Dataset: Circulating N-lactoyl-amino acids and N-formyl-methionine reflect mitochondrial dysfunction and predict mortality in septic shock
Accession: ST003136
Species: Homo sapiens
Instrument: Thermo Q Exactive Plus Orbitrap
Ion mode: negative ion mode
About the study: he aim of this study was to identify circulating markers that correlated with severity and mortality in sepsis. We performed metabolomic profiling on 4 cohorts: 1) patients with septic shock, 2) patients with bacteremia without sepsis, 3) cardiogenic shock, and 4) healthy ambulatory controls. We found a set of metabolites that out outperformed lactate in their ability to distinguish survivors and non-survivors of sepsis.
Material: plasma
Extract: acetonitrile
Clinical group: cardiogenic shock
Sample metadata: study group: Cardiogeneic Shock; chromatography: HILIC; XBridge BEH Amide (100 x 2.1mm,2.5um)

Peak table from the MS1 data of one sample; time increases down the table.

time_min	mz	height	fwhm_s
6.87	130.023	3.0e4	33
6.89	449.153	8.7e5	5
6.89	73.030	5.7e5	126
6.89	294.993	4.1e5	18
6.89	293.997	1.4e5	14
6.89	280.043	7.1e4	8
6.89	389.061	6.8e4	10
6.89	125.024	2.7e4	54
6.89	279.233	2.7e4	42
6.89	470.961	2.7e4	7
6.91	87.009	5.9e5	40
6.91	250.987	1.1e5	13
6.91	649.120	5.5e4	17
6.91	401.069	4.4e4	7
6.91	519.039	4.4e4	14
6.91	217.016	3.6e4	14
6.91	671.102	3.5e4	12
6.91	527.022	3.4e4	10
6.91	368.985	3.1e4	41
6.91	385.007	2.6e4	12
6.93	191.027	4.5e5	15
6.93	433.015	3.4e5	23
6.93	191.108	1.6e5	9
6.93	106.041	8.0e4	286
6.93	191.003	7.3e4	14
6.93	191.039	6.0e4	17
6.93	372.970	5.7e4	17
6.93	192.467	3.7e4	14
6.93	137.996	3.6e4	53
6.93	189.588	3.0e4	13
6.93	123.048	2.8e4	67
6.93	233.155	2.7e4	72
6.93	136.999	2.5e4	26
6.95	88.041	2.3e5	10
6.95	190.930	1.3e5	11
6.95	143.916	1.2e5	60
6.95	115.004	1.1e5	62
6.95	118.942	8.6e4	53
6.95	515.018	8.5e4	21
6.95	174.013	8.1e4	18
6.95	122.025	7.1e4	243
6.95	120.057	4.5e4	294
6.95	77.016	3.2e4	21
6.95	247.057	3.1e4	10
6.95	747.003	3.1e4	7
6.97	99.007	8.4e5	13
6.97	91.030	2.4e5	23
6.97	112.052	1.5e5	162
6.97	503.162	1.5e5	7
6.97	563.183	1.2e5	8
6.97	351.022	7.8e4	50
6.97	341.109	7.7e4	6
6.97	196.976	7.6e4	8
6.97	191.006	7.0e4	23
6.97	116.072	6.4e4	104
6.97	293.135	5.5e4	8
6.97	473.007	5.3e4	23
6.97	521.035	4.1e4	28
6.99	335.047	5.3e5	27
6.99	357.029	2.6e5	36
6.99	100.986	2.5e5	281
6.99	439.032	1.2e5	36
6.99	221.067	1.1e5	123
6.99	74.025	8.5e4	448
6.99	373.003	8.1e4	59
6.99	709.049	6.6e4	16
6.99	141.011	5.8e4	18
6.99	143.035	5.7e4	93
6.99	227.087	5.2e4	89
6.99	731.031	4.5e4	18
6.99	541.023	4.2e4	12
6.99	470.971	3.7e4	24
6.99	538.980	3.2e4	22
6.99	389.038	2.9e4	20
6.99	149.055	2.9e4	178
6.99	590.006	2.6e4	25
7.01	300.004	4.3e4	22
7.01	123.902	3.7e4	23
7.01	688.069	3.4e4	12
7.01	178.062	3.1e4	54
7.01	190.998	3.1e4	7
7.01	103.920	2.6e4	20
7.01	130.974	2.6e4	49
7.03	134.018	7.0e4	46
7.03	242.985	3.4e4	127
7.03	98.036	2.6e4	37
7.07	341.999	7.0e5	22
7.07	299.025	1.2e5	27
7.07	307.151	1.0e5	10
7.07	448.990	9.6e4	29
7.07	343.973	7.8e4	22
7.07	143.108	6.7e4	251
7.07	317.046	5.3e4	38
7.07	313.172	4.3e4	8
7.07	377.002	3.6e4	15
7.07	298.028	3.5e4	17
7.07	256.236	3.3e4	146
7.07	171.020	2.8e4	268
7.07	658.068	2.7e4	29
7.07	770.206	2.7e4	15
7.09	112.040	2.9e5	31
7.09	88.041	1.7e5	170
7.09	191.108	9.8e4	16
7.09	343.978	6.5e4	13
7.09	200.945	6.3e4	69
7.09	248.023	6.2e4	28
7.09	103.004	5.7e4	115
7.09	130.087	5.1e4	84
7.09	80.012	3.5e4	85
7.09	240.007	2.7e4	28
7.11	135.027	1.0e5	64
7.11	190.932	9.1e4	7
7.11	302.052	6.5e4	5
7.11	204.033	3.9e4	17
7.11	530.992	3.2e4	26
7.11	253.032	2.7e4	26
7.13	260.998	1.9e5	33
7.13	320.062	1.8e5	6
7.13	838.216	7.5e4	11
7.13	151.984	3.5e4	27
7.13	128.045	2.8e4	124
7.15	240.001	2.4e5	47
7.15	296.038	1.8e5	36
7.15	120.012	1.6e5	25
7.15	117.016	8.2e4	60
7.15	191.110	6.8e4	9
7.15	349.089	5.7e4	6
7.15	300.991	5.2e4	35
7.15	191.057	4.6e4	25
7.15	140.012	3.8e4	64
7.15	493.179	2.8e4	10
7.17	382.994	2.8e4	23
7.19	145.014	6.2e4	74
7.21	112.040	3.2e5	55
7.21	146.046	1.7e5	131
7.21	202.120	3.0e4	15
7.23	91.030	2.3e5	22
7.23	165.040	1.2e5	177
7.23	465.991	3.3e4	49
7.26	203.067	1.3e5	47
7.26	174.041	9.5e4	65
7.28	368.059	3.2e4	19
7.30	906.226	8.9e4	11
7.30	273.891	3.4e4	50
7.30	603.815	3.3e4	10
7.30	195.059	3.2e4	31
7.30	162.960	2.7e4	64
7.32	455.007	6.6e4	65
7.32	649.155	6.5e4	12
7.32	195.060	3.8e4	65
7.32	159.030	3.5e4	96
7.32	917.216	3.2e4	9
7.32	144.030	2.9e4	151
7.34	270.943	5.4e4	55
7.34	217.033	2.9e4	71
7.36	195.042	4.4e4	17
7.38	649.489	4.0e4	15
7.38	220.887	3.2e4	65
7.38	985.226	2.9e4	10
7.41	974.235	5.5e4	14
7.41	295.005	4.6e4	61
7.41	286.917	2.9e4	61
7.41	242.080	2.6e4	18
7.43	345.015	6.7e4	55
7.45	195.042	4.4e4	33
7.45	274.141	4.2e4	12
7.45	975.237	4.2e4	13
7.45	387.026	2.8e4	55
7.45	154.012	2.7e4	117
7.47	368.976	4.5e4	53
7.49	694.495	5.6e4	12
7.51	164.978	4.5e4	71
7.51	215.033	3.3e4	84
7.51	195.044	3.3e4	10
7.53	665.215	1.3e5	6
7.53	213.002	5.7e4	70
7.53	182.013	2.9e4	127
7.53	358.975	2.6e4	53
7.56	201.136	2.1e5	13
7.56	283.139	3.1e4	12
7.58	183.016	5.4e4	101
7.58	180.952	4.6e4	70
7.58	476.989	2.9e4	50
7.58	740.501	2.8e4	10
7.60	223.118	3.1e4	10
7.60	426.961	3.1e4	49
7.62	182.988	5.9e4	106
7.64	246.981	3.2e5	64
7.64	302.948	6.9e4	51
7.64	368.919	3.1e4	54
7.66	262.955	1.2e5	64
7.66	114.980	6.0e4	284
7.66	196.983	5.4e4	249
7.66	204.913	4.9e4	58
7.66	739.834	3.8e4	9
7.66	158.970	2.8e4	111
7.66	190.932	2.6e4	13
7.68	181.009	6.0e5	277
7.68	328.984	1.3e5	58
7.68	250.981	4.8e4	93
7.68	410.987	4.7e4	57
7.68	100.988	2.6e4	118
7.71	91.030	2.1e5	21
7.71	286.974	1.1e5	55
7.71	384.951	3.0e4	53
7.71	304.939	2.7e4	53
7.73	204.971	2.1e5	68
7.73	263.012	1.3e5	66
7.73	402.917	2.8e4	48
7.75	144.975	4.4e4	142
7.75	352.946	4.0e4	56
7.77	142.996	7.1e4	81
7.77	344.958	5.7e4	51
7.79	380.935	7.0e4	46
7.79	411.043	5.3e4	117
7.79	118.952	5.1e4	51
7.83	200.986	9.2e4	59
7.83	191.012	6.4e4	12
7.83	216.919	3.7e4	91
7.83	278.987	3.0e4	54
7.83	310.979	2.8e4	101
7.86	282.958	2.4e5	48
7.86	364.961	1.1e5	45
7.86	446.964	4.4e4	44
7.86	342.979	2.9e4	50
7.88	313.931	4.2e4	50
7.88	256.961	2.8e4	81
7.90	116.929	6.6e5	95
7.90	183.035	2.9e4	90
7.92	167.021	1.4e5	104
7.92	298.932	1.3e5	41
7.92	220.945	1.2e5	60
7.92	200.955	6.0e4	52
7.92	278.932	4.9e4	27
7.92	360.935	3.3e4	39
7.92	188.939	3.0e4	66
7.96	116.972	5.2e4	58
7.96	320.913	3.6e4	41
7.96	118.927	2.7e4	49
7.99	187.120	3.6e5	13
7.99	233.924	4.7e4	71
7.99	247.990	2.5e4	96
8.01	269.123	7.8e4	10
8.05	139.026	5.6e4	91
8.05	397.048	4.2e4	9
8.05	278.000	4.1e4	94
8.07	255.108	7.1e5	16
8.07	195.086	2.7e5	15
8.07	305.048	1.1e5	22
8.07	213.086	8.8e4	11
8.07	359.093	6.3e4	11
8.07	419.114	5.5e4	12
8.07	178.059	4.7e4	12
8.07	327.176	4.6e4	10
8.07	231.063	3.6e4	14
8.07	489.157	3.1e4	10
8.07	235.079	3.0e4	17
8.07	353.085	2.9e4	14
8.09	293.063	2.4e5	17
8.09	277.089	1.6e5	17
8.09	369.198	1.5e5	11
8.09	337.111	1.5e5	15
8.09	375.066	1.1e5	16
8.09	174.102	6.6e4	14
8.09	347.216	6.4e4	10
8.09	156.078	6.0e4	14
8.09	451.201	5.0e4	9
8.09	104.036	4.9e4	84
8.09	413.023	4.0e4	14
8.09	309.037	3.6e4	15
8.09	467.175	3.6e4	10
8.09	171.075	3.4e4	18
8.09	441.096	2.8e4	7
8.11	189.124	1.4e5	11
8.11	155.046	8.6e4	95
8.11	195.043	3.6e4	14
8.13	145.062	2.7e5	84
8.13	271.081	1.7e5	16
8.13	107.045	1.2e5	85
8.13	118.051	5.7e4	77
8.13	195.060	3.6e4	48
8.13	487.177	3.1e4	15
8.15	94.981	6.6e5	119
8.15	341.192	1.5e5	11
8.15	177.040	5.0e4	215
8.15	391.041	4.8e4	15
8.15	95.980	4.6e4	100
8.15	221.031	3.2e4	72
8.15	96.978	2.7e4	215
8.15	228.105	2.6e4	25
8.17	154.062	7.5e5	74
8.17	159.114	7.0e5	10
8.17	313.186	1.6e5	15
8.17	313.089	8.6e4	16
8.17	325.161	7.0e4	12
8.17	229.081	5.9e4	17
8.17	131.046	5.6e4	80
8.17	423.195	5.1e4	10
8.17	243.075	4.1e4	20
8.17	333.079	4.1e4	10
8.17	361.111	3.7e4	12
8.17	114.936	3.4e4	250
8.17	294.179	3.3e4	239
8.17	105.019	3.0e4	91
8.17	230.076	3.0e4	11
8.17	192.088	2.6e4	39
8.17	429.063	2.6e4	20
8.17	189.088	2.6e4	96
8.19	146.102	7.5e5	12
8.19	319.063	7.4e5	16
8.19	146.095	1.1e5	10
8.19	331.100	6.2e4	11
8.19	299.170	5.3e4	21
8.19	309.105	4.9e4	17
8.19	197.093	4.5e4	27
8.19	397.041	4.0e4	22
8.19	203.057	3.2e4	26
8.19	433.145	3.1e4	6
8.21	182.032	4.6e5	115
8.21	185.091	2.0e5	16
8.21	265.057	2.0e5	20
8.21	267.094	8.9e4	16
8.21	175.072	7.9e4	40
8.21	461.151	3.6e4	11
8.21	281.031	3.4e4	14
8.21	247.166	3.3e4	9
8.21	333.066	3.1e4	16
8.21	168.078	2.9e4	83
8.21	234.921	2.6e4	81
8.23	227.101	2.7e5	29
8.23	347.060	7.9e4	25
8.23	251.041	3.4e4	32
8.23	178.072	3.2e4	35
8.23	115.921	2.9e4	19
8.23	319.027	2.7e4	36
8.23	283.133	2.6e4	19
8.25	119.035	6.3e5	86
8.25	385.016	4.6e4	21
8.25	349.097	3.9e4	17
8.25	241.086	3.4e4	21
8.25	193.035	3.3e4	89
8.27	369.042	3.1e4	19
8.44	72.993	9.6e4	479
8.46	232.925	2.5e5	78
8.46	191.108	3.6e4	23
8.48	292.946	6.8e4	72
8.50	288.909	3.8e4	34
8.50	77.016	3.3e4	89
8.50	195.060	2.6e4	25
8.52	136.033	6.1e5	93
8.52	78.959	5.2e5	200
8.52	91.030	2.2e5	25
8.52	345.015	4.2e4	37
8.52	433.025	4.2e4	98
8.57	173.129	4.2e4	11
8.57	270.942	2.8e4	57
8.59	119.035	6.5e5	11
8.61	286.911	6.8e4	48
8.61	310.902	4.2e4	32
8.65	91.030	2.1e5	10
8.78	187.061	2.6e4	125
8.80	119.035	6.4e5	15
8.82	91.030	2.1e5	10
8.84	165.019	5.9e4	370
8.86	191.039	2.6e4	18
8.88	191.029	1.4e5	95
8.90	116.928	5.9e5	14
8.92	191.011	1.6e5	32
8.92	191.031	5.9e4	85
8.92	680.050	2.6e4	52
8.95	91.030	2.1e5	6
8.95	190.990	2.6e4	48
8.99	190.018	1.6e5	99
8.99	299.025	7.3e4	58
8.99	377.001	5.5e4	63
8.99	464.957	3.6e4	67
9.01	116.928	5.7e5	11
9.01	112.040	3.0e5	20
9.01	191.039	3.0e4	10
9.01	501.910	2.9e4	71
9.01	226.976	2.6e4	51
9.03	344.013	9.2e4	61
9.03	190.931	4.8e4	29
9.03	590.004	4.6e4	62
9.03	343.781	4.2e4	23
9.03	479.927	3.8e4	57
9.05	425.998	2.9e5	71
9.05	343.973	1.8e5	51
9.05	343.003	1.5e5	55
9.05	191.011	1.5e5	35
9.05	508.001	1.1e5	74
9.05	103.920	3.9e4	55
9.05	808.956	3.9e4	39
9.05	625.971	3.7e4	71
9.07	710.979	1.0e5	38
9.07	343.967	5.7e4	46
9.07	344.213	4.3e4	10
9.07	343.923	2.6e4	10
9.09	91.030	2.2e5	11
9.09	300.005	7.7e4	54
